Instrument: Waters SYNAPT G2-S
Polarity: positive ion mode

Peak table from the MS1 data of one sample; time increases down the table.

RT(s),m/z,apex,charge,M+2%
203,235.169,4.1e2,-,-
203,309.167,3.8e2,-,-
203,321.091,3.8e2,-,-
204,295.152,1.3e3,-,-
204,265.142,9.6e2,-,-
204,257.096,9.1e2,-,-
204,344.152,6.9e2,-,-
204,328.213,4.2e2,-,-
204,223.131,3.8e2,-,-
206,227.176,1.7e3,-,-
206,271.061,1.0e3,-,-
206,504.207,8.0e2,-,-
206,209.002,6.2e2,-,-
206,199.181,5.7e2,-,-
206,230.139,5.1e2,-,-
206,181.008,4.1e2,-,-
207,130.066,5.3e3,-,-
207,287.061,1.3e3,-,-
207,293.138,1.1e3,-,-
207,197.118,8.3e2,-,-
207,165.091,7.7e2,-,-
207,262.111,7.3e2,-,-
207,151.075,7.1e2,-,-
207,198.113,6.1e2,-,-
207,332.075,4.1e2,-,-
208,193.086,2.1e3,-,-
208,238.106,1.6e3,-,-
208,141.092,1.1e3,-,-
208,173.133,5.3e2,-,-
209,508.181,3.9e3,-,-
209,229.123,2.9e3,-,-
209,247.133,2.2e3,-,-
209,335.107,1.8e3,-,-
209,315.123,1.7e3,-,-
209,513.136,1.5e3,-,-
209,297.112,1.3e3,-,-
209,201.128,9.2e2,-,-
209,219.138,9.1e2,-,-
209,358.223,6.2e2,-,-
209,237.149,4.3e2,-,-
210,342.054,7.1e3,1,-
210,287.124,5.7e2,-,-
210,177.091,4.4e2,-,-
210,395.204,4.1e2,-,-
212,209.117,4.2e3,-,-
212,218.079,2.9e3,-,-
212,266.061,1.9e3,1,-
212,235.133,1.9e3,-,-
212,275.125,1.6e3,-,-
212,202.105,1.2e3,-,-
212,181.086,8.8e2,-,-
212,106.065,8.6e2,-,-
212,541.803,8.6e2,-,-
212,226.925,3.8e2,-,-
213,234.148,4.2e3,1,-
213,233.141,4.0e3,-,-
213,173.083,2.8e3,-,-
213,172.076,2.1e3,-,-
213,162.022,1.9e3,-,-
213,218.117,1.4e3,-,-
213,385.183,1.3e3,-,-
213,144.081,1.3e3,-,-
213,204.138,1.1e3,-,-
213,195.100,1.0e3,-,-
213,147.044,5.3e2,-,-
213,109.102,4.7e2,-,-
214,215.127,6.3e2,-,-
214,285.075,5.3e2,-,-
215,356.243,1.3e3,-,-
215,354.137,1.2e3,-,-
216,193.159,4.3e3,-,-
216,211.169,4.0e3,-,-
216,425.153,3.8e3,-,-
216,119.086,2.7e3,-,-
216,369.191,2.6e3,-,-
216,393.208,2.1e3,-,-
216,387.201,2.0e3,-,-
216,541.094,1.9e3,-,-
216,411.161,1.8e3,1,-
216,213.078,1.7e3,-,-
216,383.168,1.6e3,-,-
216,278.136,1.5e3,-,-
216,393.148,1.5e3,-,-
216,256.154,1.3e3,-,-
216,135.117,1.3e3,-,-
216,431.165,1.3e3,-,-
216,309.128,1.2e3,-,-
216,471.191,1.1e3,-,-
216,441.119,1.1e3,-,-
216,233.151,1.0e3,-,-
216,105.070,9.7e2,-,-
216,440.113,9.6e2,-,-
216,225.106,9.0e2,-,-
216,471.153,8.0e2,-,-
216,147.117,6.1e2,-,-
216,603.105,5.3e2,-,-
216,125.096,4.6e2,-,-
216,269.135,4.5e2,-,-
217,153.091,1.9e3,-,-
217,369.114,8.2e2,-,-
217,223.094,4.1e2,-,-
218,179.106,1.3e3,-,-
218,254.140,1.2e3,-,-
218,151.112,7.2e2,-,-
218,272.149,6.8e2,-,-
218,296.108,6.0e2,-,-
218,374.254,4.5e2,-,-
218,268.154,4.0e2,-,-
219,209.117,1.8e3,-,-
219,461.108,5.7e2,-,-
219,207.066,5.6e2,-,-
220,344.196,8.9e2,-,-
220,345.153,5.8e2,-,-
220,165.055,5.2e2,-,-
221,513.139,6.1e2,-,-
223,372.239,2.0e3,-,-
224,134.097,2.1e3,-,-
224,239.139,2.0e3,-,-
224,176.107,1.2e3,-,-
224,221.129,1.0e3,-,-
224,295.189,4.8e2,-,-
224,254.158,4.3e2,-,-
225,281.149,5.5e3,-,-
225,249.146,3.3e3,1,-
225,148.113,1.7e3,-,-
225,250.140,1.6e3,-,-
225,372.171,1.6e3,-,-
225,296.122,8.9e2,-,-
225,173.133,7.5e2,-,-
225,413.132,6.8e2,-,-
225,400.101,5.0e2,-,-
225,193.133,4.1e2,-,-
225,137.097,3.8e2,-,-
226,481.249,6.6e3,-,-
226,149.133,6.4e3,1,-
226,135.117,6.1e3,-,-
226,294.128,6.0e3,-,-
226,206.154,5.9e3,-,-
226,322.123,5.7e3,-,-
226,276.178,5.5e3,1,-
226,293.136,5.3e3,-,-
226,153.128,5.0e3,-,-
226,299.055,5.0e3,-,-
226,195.138,4.8e3,-,-
226,308.118,4.4e3,-,-
226,118.050,2.8e3,-,-
226,323.183,2.6e3,-,-
226,133.101,2.4e3,-,-
226,278.133,2.4e3,-,-
226,235.133,1.9e3,-,-
226,159.117,1.8e3,-,-
226,354.161,1.6e3,-,-
226,267.120,1.6e3,-,-
226,312.139,1.4e3,-,-
226,258.091,1.3e3,-,-
226,351.143,1.3e3,-,-
226,340.134,1.2e3,-,-
226,182.081,1.1e3,-,-
226,272.119,1.1e3,-,-
226,107.086,1.1e3,-,-
226,181.086,1.1e3,-,-
226,195.100,1.1e3,-,-
226,297.167,9.9e2,-,-
226,151.112,8.7e2,-,-
226,135.081,8.4e2,-,-
226,466.170,8.2e2,-,-
226,383.115,7.6e2,-,-
226,253.143,7.5e2,-,-
226,217.123,6.8e2,-,-
226,118.066,6.3e2,-,-
226,131.085,5.8e2,-,-
226,237.110,4.4e2,-,-
226,309.131,3.8e2,-,-
228,214.102,2.2e3,1,-
228,186.107,1.6e3,1,-
228,311.143,1.5e3,-,-
228,411.162,1.3e3,-,-
228,271.123,1.1e3,-,-
228,291.120,1.1e3,-,-
228,226.076,1.1e3,-,-
228,147.081,3.8e2,-,-
229,507.113,4.5e3,-,-
229,331.080,2.4e3,1,-
229,209.117,2.1e3,-,-
229,357.088,9.6e2,-,-
229,191.144,7.7e2,-,-
229,209.154,5.2e2,-,-
229,413.266,3.8e2,-,-
230,163.112,6.3e2,-,-
231,253.155,1.1e3,-,-
231,397.180,6.8e2,-,-
231,216.138,6.0e2,-,-
231,171.149,5.1e2,-,-
231,238.142,5.0e2,-,-
232,365.027,2.1e3,1,-
232,291.157,1.2e3,-,-
232,213.021,7.6e2,-,-
233,167.071,2.3e3,-,-
233,121.065,2.3e3,-,-
233,249.073,2.0e3,-,-
233,477.103,1.2e3,-,-
233,251.164,8.9e2,-,-
233,669.067,7.1e2,1,-
233,233.155,7.0e2,-,-
233,233.099,6.9e2,-,-
233,198.160,5.6e2,-,-
233,301.069,4.4e2,-,-
233,124.048,4.3e2,-,-
234,247.133,2.4e3,-,-
234,265.143,2.2e3,-,-
234,335.107,1.5e3,-,-
234,219.138,1.2e3,-,-
234,133.065,1.1e3,-,-
234,201.128,6.8e2,-,-
234,229.122,5.6e2,-,-
234,443.003,5.5e2,-,-
234,374.253,5.0e2,-,-
235,361.005,5.6e3,1,-
235,393.022,3.5e3,1,11
235,203.110,2.4e3,-,-
235,263.128,1.9e3,-,-
235,266.139,1.7e3,-,-
235,125.096,1.4e3,-,-
235,293.136,1.3e3,-,-
235,407.049,1.3e3,1,-
235,245.117,9.9e2,-,-
235,480.996,7.8e2,1,-
235,220.138,6.2e2,-,-
235,139.075,5.9e2,-,-
235,326.194,4.3e2,-,-
235,457.020,4.1e2,-,-
235,382.994,4.0e2,-,-
235,165.091,3.9e2,-,-
236,243.102,4.4e3,1,-
236,367.022,1.7e3,-,-
236,421.038,1.1e3,1,-
236,516.248,1.1e3,-,-
236,416.996,8.2e2,-,-
236,217.123,7.6e2,-,-
236,177.164,7.1e2,-,-
236,345.037,6.8e2,-,-
236,306.132,5.5e2,-,-
236,337.040,5.5e2,-,-
236,411.199,4.1e2,-,-
236,127.075,3.8e2,-,-
237,123.044,3.8e3,-,-
237,107.049,1.5e3,-,-
237,359.070,6.5e2,-,-
237,255.065,4.7e2,-,-
237,183.024,4.2e2,-,-
238,339.053,2.3e3,-,-
238,265.084,1.2e3,-,-
238,285.071,7.7e2,-,-
238,375.970,7.1e2,-,-
238,343.223,6.4e2,-,-
238,363.002,5.7e2,-,-
238,237.034,5.0e2,-,-
238,411.034,4.2e2,-,-
238,687.079,3.8e2,-,-
239,313.065,2.4e3,-,-
239,395.164,1.1e3,-,-
239,329.059,6.0e2,-,-
240,416.264,1.3e3,-,-
240,331.075,1.2e3,1,-
240,137.060,7.5e2,-,-
240,386.055,5.1e2,-,-
240,466.020,4.4e2,-,-
240,277.140,3.9e2,-,-
241,376.977,1.0e3,-,-
241,249.149,9.1e2,-,-
241,398.251,4.7e2,-,-
242,164.107,2.7e3,-,-
242,351.017,1.7e3,1,-
242,512.156,1.1e3,-,-
242,314.069,4.2e2,-,-
244,325.175,4.7e3,-,-
244,307.165,1.9e3,-,-
244,166.087,8.4e2,-,-
244,295.151,7.3e2,-,-
244,159.117,6.5e2,-,-
245,381.149,5.8e3,-,-
245,399.159,4.5e3,1,7
245,381.209,3.7e3,-,-
245,135.117,3.5e3,-,-
245,392.228,3.3e3,-,-
245,413.155,2.8e3,-,-
245,264.120,2.1e3,-,-
245,177.128,1.8e3,-,-
245,459.153,1.2e3,-,-
245,799.170,9.0e2,-,-
245,249.111,8.7e2,-,-
245,149.132,6.9e2,-,-
245,133.102,6.8e2,-,-
245,247.132,6.6e2,-,-
245,107.086,6.0e2,-,-
245,118.065,4.1e2,-,-
245,205.122,3.9e2,-,-
246,444.223,1.1e3,-,-
246,151.076,6.7e2,-,-
246,137.096,6.4e2,-,-
246,297.166,4.9e2,-,-
246,280.152,4.8e2,-,-
246,258.169,4.5e2,-,-
246,339.176,4.2e2,-,-
246,309.166,3.9e2,-,-
247,349.125,2.3e3,-,-
247,165.055,1.6e3,-,-
247,207.065,1.3e3,-,-
247,165.090,1.1e3,-,-
247,285.102,6.7e2,-,-
247,426.175,5.6e2,-,-
247,267.121,5.6e2,-,-
247,223.094,4.5e2,-,-
247,251.126,4.1e2,-,-
247,221.153,3.9e2,-,-
248,271.060,2.8e3,-,-
248,347.113,1.6e3,-,-
248,271.076,6.6e2,-,-
248,359.035,5.2e2,-,-
249,309.087,1.3e3,-,-
249,485.119,1.1e3,1,-
249,149.097,7.0e2,-,-
249,270.171,6.3e2,-,-
249,252.160,6.1e2,-,-
250,261.112,2.2e3,-,-
250,372.103,6.2e2,-,-
251,231.077,4.7e3,1,20
251,229.122,2.5e3,1,-
251,325.150,2.5e3,1,-
251,177.164,1.1e3,-,-
251,113.963,8.2e2,-,-
251,149.060,7.8e2,-,-
252,240.160,7.9e2,-,-
252,308.147,7.5e2,-,-
252,411.163,7.1e2,-,-
252,385.183,4.6e2,-,-
252,341.243,4.5e2,-,-
253,217.105,7.5e2,-,-
254,196.144,1.5e3,-,-
254,268.155,8.1e2,-,-
254,147.117,4.0e2,-,-
255,497.202,8.0e2,-,-
255,176.956,7.0e2,-,-
255,295.154,4.1e2,-,-
255,175.148,3.9e2,-,-
256,251.162,1.7e3,1,-
256,220.170,1.1e3,-,-
256,164.107,8.8e2,-,-
256,235.189,4.9e2,-,-
256,360.149,4.1e2,-,-
257,131.003,1.2e3,-,-
258,240.103,1.6e3,1,-
258,133.101,7.7e2,-,-
258,266.096,5.7e2,-,-
258,276.196,4.8e2,-,-
260,191.143,3.3e3,1,-
260,138.964,1.4e3,-,-
260,173.133,1.4e3,-,-
260,423.137,9.6e2,-,-
260,367.175,8.8e2,-,-
260,209.153,8.8e2,-,-
260,309.160,8.7e2,-,-
260,409.142,6.8e2,-,-
260,391.193,6.4e2,-,-
260,307.111,5.2e2,-,-
260,276.907,4.2e2,-,-
261,407.168,3.6e3,1,-
261,301.071,7.6e2,-,-
261,212.069,6.7e2,-,-
261,109.065,6.7e2,-,-
261,135.081,4.9e2,-,-
261,478.169,4.4e2,-,-
262,237.147,1.4e3,-,-
262,250.956,9.3e2,-,-
262,167.107,4.7e2,-,-
262,231.137,4.7e2,-,-
262,175.112,4.0e2,-,-
262,221.172,3.9e2,-,-
262,130.050,3.9e2,-,-
263,195.137,6.0e2,-,-
263,249.149,4.5e2,-,-
264,299.127,7.3e2,-,-
264,207.101,6.8e2,-,-
264,254.920,4.4e2,-,-
265,475.082,2.5e3,1,-
265,372.238,2.0e3,1,-
265,257.081,1.7e3,-,-
265,379.136,1.6e3,-,-
265,489.074,1.1e3,-,-
265,268.155,9.8e2,-,-
265,181.050,9.5e2,-,-
265,387.067,7.6e2,-,-
265,535.114,7.2e2,1,-
265,151.112,5.8e2,-,-
265,245.039,5.5e2,-,-
265,170.059,5.0e2,-,-
265,290.137,5.0e2,-,-
265,250.144,4.3e2,-,-
266,451.123,6.0e3,1,-
266,149.060,3.1e3,-,-
